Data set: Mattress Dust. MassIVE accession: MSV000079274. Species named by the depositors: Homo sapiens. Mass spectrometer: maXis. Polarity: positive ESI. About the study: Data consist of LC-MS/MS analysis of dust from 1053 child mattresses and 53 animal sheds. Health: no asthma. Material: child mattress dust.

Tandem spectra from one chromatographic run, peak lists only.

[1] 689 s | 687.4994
Product m/z	Intensity
133.088	7
177.110	6
283.265	6
687.499	100

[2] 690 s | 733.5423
Product m/z	Intensity
184.073	1
731.501	1
733.543	100

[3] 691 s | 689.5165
Product m/z	Intensity
177.111	1
687.502	2
689.517	100

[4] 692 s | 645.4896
Product m/z	Intensity
643.473	10
645.491	100

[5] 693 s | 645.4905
Product m/z	Intensity
643.474	11
645.491	100

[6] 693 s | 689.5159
Product m/z	Intensity
687.495	5
689.516	100

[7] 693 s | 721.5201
Product m/z	Intensity
184.076	6
719.388	5
719.511	5
721.520	100

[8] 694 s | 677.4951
Product m/z	Intensity
311.295	14
323.256	10
675.375	12
677.495	100

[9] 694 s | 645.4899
Product m/z	Intensity
643.473	10
645.491	100

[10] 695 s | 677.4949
Product m/z	Intensity
311.292	14
323.262	4
675.375	19
677.493	100

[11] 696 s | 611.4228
Product m/z	Intensity
173.151	5
253.215	2
255.231	42
256.235	16
281.248	15
282.249	6
283.263	23
284.268	5
309.277	33
310.280	15
311.290	5
312.297	3
608.560	12
609.565	14
611.422	100

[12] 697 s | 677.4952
Product m/z	Intensity
311.294	4
323.261	4
675.370	7
677.495	100

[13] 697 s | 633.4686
Product m/z	Intensity
633.469	100

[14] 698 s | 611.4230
Product m/z	Intensity
173.153	3
253.216	3
255.231	35
256.235	8
257.238	3
281.247	16
282.251	7
283.263	23
284.265	5
309.277	28
310.281	11
311.289	5
608.561	13
609.560	11
611.423	100

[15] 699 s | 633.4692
Product m/z	Intensity
281.248	4
307.268	3
309.279	5
631.460	3
633.469	100

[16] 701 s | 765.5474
Product m/z	Intensity
184.073	6
762.578	5
763.426	6
765.548	100

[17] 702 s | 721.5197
Product m/z	Intensity
437.213	3
533.383	3
718.556	4
719.524	3
721.522	100

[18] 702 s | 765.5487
Product m/z	Intensity
765.548	100

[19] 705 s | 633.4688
Product m/z	Intensity
95.085	2
155.066	3
171.059	1
281.246	13
282.252	2
283.261	30
284.264	6
307.263	18
308.264	4
309.277	15
310.280	4
633.469	100

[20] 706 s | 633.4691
Product m/z	Intensity
95.085	2
281.247	16
282.251	5
283.262	43
284.264	9
307.261	26
308.264	7
309.277	20
310.280	4
457.351	2
633.469	100

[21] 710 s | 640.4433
Product m/z	Intensity
173.152	4
640.444	100

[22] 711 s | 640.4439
Product m/z	Intensity
173.152	2
640.444	100

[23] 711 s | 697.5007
Product m/z	Intensity
697.500	100

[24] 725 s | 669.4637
Product m/z	Intensity
173.152	4
283.262	23
284.267	5
309.277	17
310.280	6
666.599	6
667.605	6
669.466	100

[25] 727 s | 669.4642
Product m/z	Intensity
115.109	2
173.153	4
283.262	10
284.265	4
309.278	9
310.281	2
371.239	2
666.602	4
669.463	100

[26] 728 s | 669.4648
Product m/z	Intensity
173.153	2
231.195	1
283.261	8
284.266	2
309.279	7
310.278	2
666.600	2
667.498	1
667.604	3
669.465	100

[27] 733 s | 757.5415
Product m/z	Intensity
184.073	4
227.200	7
757.544	100

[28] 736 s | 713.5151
Product m/z	Intensity
513.345	3
713.515	100

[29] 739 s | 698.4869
Product m/z	Intensity
419.270	5
698.487	100

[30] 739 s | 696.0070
Product m/z	Intensity
173.153	100
309.278	63

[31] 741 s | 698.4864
Product m/z	Intensity
173.153	3
698.487	100

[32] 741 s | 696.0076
Product m/z	Intensity
173.151	100
214.156	48
307.266	41
309.275	50

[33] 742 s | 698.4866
Product m/z	Intensity
117.093	2
173.151	5
231.196	2
311.217	2
698.486	100

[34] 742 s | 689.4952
Product m/z	Intensity
173.155	4
228.201	3
309.279	7
689.496	100

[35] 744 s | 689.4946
Product m/z	Intensity
115.110	3
173.154	3
227.198	3
309.274	6
655.500	2
687.530	3
689.496	100

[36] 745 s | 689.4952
Product m/z	Intensity
173.153	6
309.279	4
689.496	100

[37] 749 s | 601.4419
Product m/z	Intensity
599.491	17
601.442	100

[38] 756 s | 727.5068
Product m/z	Intensity
173.153	5
727.506	100

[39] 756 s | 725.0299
Product m/z	Intensity
117.091	52
173.151	100

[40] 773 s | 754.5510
Product m/z	Intensity
173.153	33
255.232	100
256.232	17
751.504	17

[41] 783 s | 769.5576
Product m/z	Intensity
269.245	6
769.557	100

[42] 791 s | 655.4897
Product m/z	Intensity
655.490	100

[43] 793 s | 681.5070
Product m/z	Intensity
269.249	3
307.254	1
308.264	1
555.370	1
595.398	1
681.507	100

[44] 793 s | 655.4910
Product m/z	Intensity
655.491	100

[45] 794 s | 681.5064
Product m/z	Intensity
269.246	6
681.507	100

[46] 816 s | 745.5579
Product m/z	Intensity
742.518	6
743.013	5
745.558	100

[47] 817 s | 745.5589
Product m/z	Intensity
742.511	4
745.558	100

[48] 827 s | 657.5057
Product m/z	Intensity
531.367	2
657.506	100

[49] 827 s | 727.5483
Product m/z	Intensity
685.434	15
686.437	9
687.443	2
727.548	100

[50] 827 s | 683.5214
Product m/z	Intensity
495.261	2
608.403	2
683.522	100

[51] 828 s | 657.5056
Product m/z	Intensity
531.361	1
657.505	100
